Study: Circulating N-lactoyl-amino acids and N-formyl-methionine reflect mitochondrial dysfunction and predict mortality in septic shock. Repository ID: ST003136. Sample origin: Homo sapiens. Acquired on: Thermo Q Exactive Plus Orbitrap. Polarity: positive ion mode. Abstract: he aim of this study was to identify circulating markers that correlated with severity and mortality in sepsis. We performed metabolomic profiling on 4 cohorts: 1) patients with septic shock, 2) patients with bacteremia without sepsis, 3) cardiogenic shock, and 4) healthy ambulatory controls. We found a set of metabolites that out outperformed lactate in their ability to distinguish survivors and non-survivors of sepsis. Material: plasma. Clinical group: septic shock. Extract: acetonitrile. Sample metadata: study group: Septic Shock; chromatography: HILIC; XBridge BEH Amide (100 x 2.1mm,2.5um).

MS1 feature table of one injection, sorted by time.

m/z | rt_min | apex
106.111 | 4.78 | 2.8e5
137.060 | 4.78 | 2.7e5
799.110 | 4.78 | 2.5e5
104.112 | 4.78 | 2.5e5
392.113 | 4.78 | 2.4e5
134.118 | 4.78 | 1.8e5
636.087 | 4.78 | 1.6e5
104.095 | 4.78 | 1.6e5
223.108 | 4.78 | 1.6e5
201.160 | 4.78 | 1.5e5
104.143 | 4.78 | 1.2e5
106.114 | 4.78 | 1.0e5
385.137 | 4.78 | 1.0e5
306.030 | 4.78 | 1.0e5
441.057 | 4.78 | 9.3e4
134.060 | 4.80 | 1.8e5
495.075 | 4.80 | 1.4e5
337.176 | 4.80 | 1.4e5
168.044 | 4.80 | 1.2e5
243.985 | 4.80 | 9.6e4
494.079 | 4.80 | 8.9e4
323.000 | 4.80 | 8.9e4
90.091 | 4.80 | 7.9e4
242.019 | 4.80 | 7.8e4
391.102 | 4.82 | 9.8e5
372.066 | 4.82 | 7.1e5
196.023 | 4.82 | 5.9e5
291.105 | 4.82 | 4.4e5
241.079 | 4.82 | 2.8e5
390.106 | 4.82 | 2.6e5
344.158 | 4.82 | 2.5e5
245.948 | 4.82 | 2.4e5
407.076 | 4.82 | 2.3e5
408.074 | 4.82 | 2.2e5
349.073 | 4.82 | 1.9e5
276.181 | 4.82 | 1.8e5
378.146 | 4.82 | 1.1e5
125.071 | 4.82 | 1.1e5
293.057 | 4.82 | 9.4e4
221.076 | 4.82 | 9.0e4
101.071 | 4.82 | 8.3e4
246.109 | 4.82 | 7.3e4
245.124 | 4.82 | 6.8e4
105.111 | 4.84 | 7.7e5
103.087 | 4.84 | 3.8e5
159.113 | 4.84 | 1.7e5
223.966 | 4.84 | 1.2e5
328.103 | 4.86 | 1.1e6
188.103 | 4.86 | 1.0e6
136.043 | 4.86 | 7.3e5
386.156 | 4.86 | 5.5e5
169.058 | 4.86 | 5.4e5
129.066 | 4.86 | 4.8e5
201.984 | 4.86 | 4.6e5
497.081 | 4.86 | 3.6e5
147.076 | 4.86 | 3.5e5
277.176 | 4.86 | 2.9e5
162.050 | 4.86 | 1.9e5
110.060 | 4.86 | 1.6e5
303.191 | 4.86 | 1.5e5
341.169 | 4.86 | 1.4e5
374.253 | 4.86 | 1.3e5
622.094 | 4.86 | 1.1e5
373.160 | 4.86 | 9.2e4
98.071 | 4.86 | 9.1e4
260.053 | 4.86 | 9.1e4
300.134 | 4.86 | 8.1e4
124.039 | 4.86 | 6.7e4
225.207 | 4.86 | 5.0e4
122.081 | 4.88 | 1.1e6
119.084 | 4.88 | 7.8e5
319.186 | 4.88 | 5.3e5
80.050 | 4.88 | 4.9e5
161.094 | 4.88 | 4.7e5
477.213 | 4.88 | 3.5e5
307.096 | 4.88 | 3.4e5
166.087 | 4.88 | 3.3e5
485.163 | 4.88 | 2.4e5
234.027 | 4.88 | 2.3e5
263.172 | 4.88 | 2.3e5
453.117 | 4.88 | 2.0e5
219.145 | 4.88 | 1.9e5
362.151 | 4.88 | 1.7e5
74.024 | 4.88 | 1.7e5
144.982 | 4.88 | 1.6e5
295.151 | 4.88 | 1.6e5
98.035 | 4.88 | 1.5e5
441.197 | 4.88 | 1.4e5
319.107 | 4.88 | 1.4e5
115.061 | 4.88 | 1.4e5
245.150 | 4.88 | 1.3e5
478.197 | 4.88 | 1.3e5
198.053 | 4.88 | 1.3e5
655.260 | 4.88 | 1.2e5
73.078 | 4.88 | 9.3e4
337.142 | 4.88 | 9.3e4
654.228 | 4.88 | 8.9e4
318.181 | 4.88 | 8.5e4
477.151 | 4.88 | 8.5e4
139.988 | 4.88 | 8.4e4
222.097 | 4.88 | 7.4e4
175.119 | 4.88 | 7.3e4
285.123 | 4.88 | 7.2e4
96.081 | 4.88 | 6.2e4
221.161 | 4.88 | 5.7e4
936.321 | 4.88 | 5.7e4
73.028 | 4.88 | 5.5e4
96.044 | 4.88 | 5.4e4
89.071 | 4.88 | 5.1e4
523.048 | 4.90 | 1.0e6
398.033 | 4.90 | 1.0e6
104.082 | 4.90 | 8.9e5
773.077 | 4.90 | 7.3e5
130.050 | 4.90 | 5.3e5
493.130 | 4.90 | 5.0e5
108.011 | 4.90 | 4.6e5
301.118 | 4.90 | 4.0e5
545.030 | 4.90 | 2.9e5
795.059 | 4.90 | 2.8e5
158.081 | 4.90 | 2.7e5
143.049 | 4.90 | 2.5e5
557.125 | 4.90 | 1.7e5
275.068 | 4.90 | 1.6e5
127.019 | 4.90 | 1.5e5
400.028 | 4.90 | 1.3e5
150.000 | 4.90 | 1.3e5
99.067 | 4.90 | 1.1e5
641.317 | 4.90 | 7.3e4
583.254 | 4.90 | 7.0e4
149.007 | 4.90 | 7.0e4
251.037 | 4.92 | 8.5e5
85.028 | 4.92 | 6.1e5
262.165 | 4.92 | 4.9e5
167.049 | 4.92 | 4.6e5
273.018 | 4.92 | 3.7e5
254.138 | 4.92 | 2.6e5
127.021 | 4.92 | 2.6e5
119.084 | 4.92 | 2.5e5
372.238 | 4.92 | 1.6e5
170.092 | 4.92 | 1.0e5
156.077 | 4.92 | 9.3e4
134.081 | 4.92 | 6.8e4
153.066 | 4.92 | 6.0e4
113.071 | 4.92 | 5.1e4
137.071 | 4.93 | 1.0e6
316.137 | 4.93 | 7.0e5
294.155 | 4.93 | 4.8e5
420.015 | 4.93 | 4.6e5
171.077 | 4.93 | 3.3e5
322.157 | 4.93 | 3.2e5
114.055 | 4.93 | 3.1e5
300.175 | 4.93 | 2.2e5
174.112 | 4.93 | 2.0e5
381.106 | 4.93 | 2.0e5
295.001 | 4.93 | 2.0e5
817.041 | 4.93 | 1.7e5
163.978 | 4.93 | 1.6e5
839.023 | 4.93 | 1.3e5
692.025 | 4.93 | 1.1e5
132.066 | 4.93 | 9.8e4
588.993 | 4.93 | 9.3e4
422.011 | 4.93 | 6.1e4
126.055 | 4.93 | 5.2e4
441.996 | 4.95 | 3.6e5
154.047 | 4.95 | 3.3e5
185.960 | 4.95 | 2.7e5
341.066 | 4.95 | 2.2e5
350.049 | 4.95 | 1.8e5
124.087 | 4.95 | 1.7e5
463.979 | 4.95 | 1.6e5
180.102 | 4.95 | 1.2e5
97.040 | 4.95 | 8.1e4
347.217 | 4.97 | 6.4e5
242.079 | 4.97 | 5.7e5
321.202 | 4.97 | 5.5e5
102.091 | 4.97 | 5.0e5
100.112 | 4.97 | 5.0e5
586.358 | 4.97 | 4.2e5
117.067 | 4.97 | 2.7e5
357.279 | 4.97 | 2.5e5
226.045 | 4.97 | 2.5e5
206.136 | 4.97 | 2.3e5
146.081 | 4.97 | 1.3e5
162.113 | 4.97 | 9.4e4
262.069 | 4.99 | 3.4e5
208.138 | 4.99 | 1.3e5
230.152 | 5.01 | 2.0e5
251.136 | 5.03 | 1.1e6
141.066 | 5.03 | 1.0e6
208.094 | 5.03 | 5.3e5
316.983 | 5.03 | 4.0e5
501.198 | 5.03 | 2.0e5
503.114 | 5.03 | 1.6e5
95.060 | 5.03 | 1.3e5
71.073 | 5.03 | 1.3e5
157.097 | 5.05 | 6.2e5
175.108 | 5.05 | 6.0e5
199.069 | 5.05 | 4.7e5
195.074 | 5.05 | 4.7e5
98.060 | 5.05 | 3.1e5
443.166 | 5.05 | 3.0e5
359.124 | 5.05 | 2.8e5
115.392 | 5.05 | 2.8e5
116.756 | 5.05 | 2.7e5
188.176 | 5.05 | 2.4e5
204.030 | 5.05 | 2.1e5
359.135 | 5.05 | 1.8e5
189.087 | 5.05 | 1.6e5
99.067 | 5.05 | 9.6e4
71.166 | 5.05 | 6.6e4
397.122 | 5.07 | 1.1e6
391.102 | 5.07 | 1.1e6
643.380 | 5.07 | 6.6e5
395.156 | 5.07 | 6.6e5
221.063 | 5.07 | 4.4e5
145.097 | 5.07 | 4.3e5
477.213 | 5.07 | 4.3e5
350.085 | 5.07 | 4.2e5
230.133 | 5.07 | 3.5e5
227.083 | 5.07 | 2.5e5
390.105 | 5.07 | 2.4e5
362.151 | 5.07 | 2.1e5
221.025 | 5.07 | 2.0e5
102.055 | 5.07 | 2.0e5
249.096 | 5.07 | 1.9e5
388.133 | 5.07 | 1.9e5
71.062 | 5.07 | 1.7e5
304.991 | 5.07 | 1.6e5
118.123 | 5.09 | 9.3e5
158.067 | 5.09 | 5.5e5
182.048 | 5.09 | 4.1e5
161.129 | 5.09 | 3.2e5
591.252 | 5.09 | 2.2e5
482.135 | 5.09 | 1.1e5
314.149 | 5.09 | 1.0e5
116.155 | 5.11 | 1.9e5
305.082 | 5.11 | 1.1e5
103.050 | 5.11 | 9.6e4
116.029 | 5.13 | 7.1e5
240.096 | 5.13 | 6.3e5
150.077 | 5.13 | 5.4e5
174.087 | 5.13 | 5.4e5
133.060 | 5.13 | 4.2e5
218.114 | 5.13 | 3.6e5
246.090 | 5.13 | 2.5e5
280.104 | 5.13 | 2.0e5
302.072 | 5.13 | 1.8e5
178.086 | 5.13 | 1.5e5
202.957 | 5.13 | 1.4e5
95.049 | 5.13 | 1.4e5
583.255 | 5.13 | 1.3e5
655.259 | 5.13 | 1.3e5
176.952 | 5.13 | 1.0e5
221.113 | 5.13 | 8.9e4
201.984 | 5.13 | 8.7e4
208.971 | 5.13 | 7.7e4
224.113 | 5.15 | 8.5e5
123.044 | 5.15 | 6.3e5
111.055 | 5.15 | 5.7e5
197.053 | 5.15 | 5.0e5
119.016 | 5.15 | 4.6e5
115.050 | 5.15 | 4.2e5
130.050 | 5.15 | 4.1e5
116.111 | 5.15 | 3.8e5
119.049 | 5.15 | 3.4e5
111.020 | 5.15 | 3.2e5
403.142 | 5.15 | 2.9e5
201.087 | 5.15 | 2.4e5
160.025 | 5.15 | 2.3e5
299.139 | 5.15 | 1.9e5
184.072 | 5.15 | 1.9e5
205.097 | 5.15 | 1.7e5
217.118 | 5.15 | 1.6e5
454.601 | 5.15 | 1.6e5
591.315 | 5.15 | 1.4e5
203.069 | 5.15 | 1.2e5
299.063 | 5.15 | 1.2e5
333.144 | 5.15 | 1.1e5
591.754 | 5.15 | 9.3e4
160.060 | 5.15 | 9.1e4
87.044 | 5.15 | 8.7e4
478.197 | 5.15 | 8.3e4
87.100 | 5.15 | 7.3e4
185.092 | 5.15 | 6.3e4
399.126 | 5.15 | 5.6e4
679.269 | 5.15 | 5.5e4
145.050 | 5.17 | 1.1e6
89.042 | 5.17 | 8.6e5
166.087 | 5.17 | 7.7e5
334.093 | 5.17 | 7.6e5
241.070 | 5.17 | 6.7e5
97.029 | 5.17 | 6.2e5
151.070 | 5.17 | 6.2e5
161.092 | 5.17 | 6.1e5
127.039 | 5.17 | 6.0e5
517.063 | 5.17 | 5.8e5
317.056 | 5.17 | 5.6e5
203.064 | 5.17 | 5.5e5
133.032 | 5.17 | 5.3e5
163.060 | 5.17 | 5.0e5
477.151 | 5.17 | 4.5e5
481.132 | 5.17 | 4.5e5
168.096 | 5.17 | 4.4e5
120.081 | 5.17 | 4.3e5
365.105 | 5.17 | 4.0e5
102.045 | 5.17 | 4.0e5
340.113 | 5.17 | 3.9e5
175.071 | 5.17 | 3.3e5
144.982 | 5.17 | 3.0e5
396.126 | 5.17 | 2.8e5
317.128 | 5.17 | 2.7e5
203.114 | 5.17 | 2.6e5
174.957 | 5.17 | 2.5e5
109.029 | 5.17 | 2.5e5
144.066 | 5.17 | 2.4e5
116.089 | 5.17 | 2.4e5
169.080 | 5.17 | 2.4e5
85.040 | 5.17 | 2.3e5
203.066 | 5.17 | 2.2e5
158.045 | 5.17 | 2.2e5
90.055 | 5.17 | 2.2e5
294.101 | 5.17 | 2.1e5
114.055 | 5.17 | 1.8e5
386.146 | 5.17 | 1.6e5
126.055 | 5.17 | 1.5e5
139.988 | 5.17 | 1.5e5
215.983 | 5.17 | 1.4e5
435.126 | 5.17 | 1.4e5
475.171 | 5.17 | 1.3e5
209.092 | 5.17 | 1.3e5
392.166 | 5.17 | 1.2e5
185.104 | 5.17 | 1.2e5
184.133 | 5.17 | 1.2e5
285.124 | 5.17 | 1.1e5
99.044 | 5.17 | 1.1e5
415.133 | 5.17 | 1.1e5
654.228 | 5.17 | 1.1e5
519.101 | 5.17 | 1.1e5
830.259 | 5.17 | 9.9e4
479.202 | 5.17 | 9.2e4
81.034 | 5.17 | 8.7e4
187.079 | 5.17 | 8.7e4
172.957 | 5.17 | 8.2e4
212.041 | 5.17 | 7.9e4
469.677 | 5.17 | 7.1e4
408.180 | 5.17 | 7.1e4
525.121 | 5.17 | 6.7e4
142.086 | 5.17 | 6.4e4
126.091 | 5.17 | 5.9e4
206.067 | 5.17 | 5.2e4
230.114 | 5.17 | 5.0e4
132.065 | 5.19 | 8.6e5
162.076 | 5.19 | 8.4e5
174.113 | 5.19 | 7.2e5
301.118 | 5.19 | 5.4e5
370.064 | 5.19 | 4.2e5
436.036 | 5.19 | 3.8e5
371.126 | 5.19 | 3.4e5
469.973 | 5.19 | 3.3e5
209.084 | 5.19 | 2.8e5
91.054 | 5.19 | 2.6e5
239.106 | 5.19 | 2.1e5
339.038 | 5.19 | 1.9e5
175.119 | 5.19 | 1.5e5
203.037 | 5.19 | 1.2e5
163.036 | 5.19 | 1.2e5
337.142 | 5.19 | 1.1e5
180.539 | 5.19 | 9.3e4
178.071 | 5.19 | 8.0e4
141.983 | 5.19 | 7.5e4
115.049 | 5.19 | 7.3e4
80.050 | 5.21 | 5.9e5
254.089 | 5.21 | 3.4e5
323.100 | 5.21 | 2.8e5
88.039 | 5.21 | 2.5e5
188.092 | 5.21 | 1.1e5
253.080 | 5.21 | 1.0e5
465.213 | 5.21 | 1.0e5
203.071 | 5.21 | 8.8e4
82.065 | 5.21 | 8.6e4
218.139 | 5.21 | 8.4e4
164.092 | 5.21 | 7.4e4
293.086 | 5.21 | 7.4e4
96.045 | 5.21 | 6.3e4
172.097 | 5.21 | 5.9e4
93.022 | 5.21 | 5.0e4
74.060 | 5.23 | 5.0e5
128.071 | 5.23 | 4.5e5
80.948 | 5.23 | 3.8e5
86.060 | 5.23 | 3.1e5
277.089 | 5.23 | 2.5e5
104.067 | 5.23 | 2.3e5
574.084 | 5.23 | 2.1e5
105.068 | 5.23 | 1.9e5
285.116 | 5.23 | 1.9e5
82.945 | 5.23 | 1.3e5
179.043 | 5.23 | 1.2e5
273.102 | 5.23 | 1.0e5
203.021 | 5.23 | 9.6e4
302.094 | 5.23 | 8.0e4
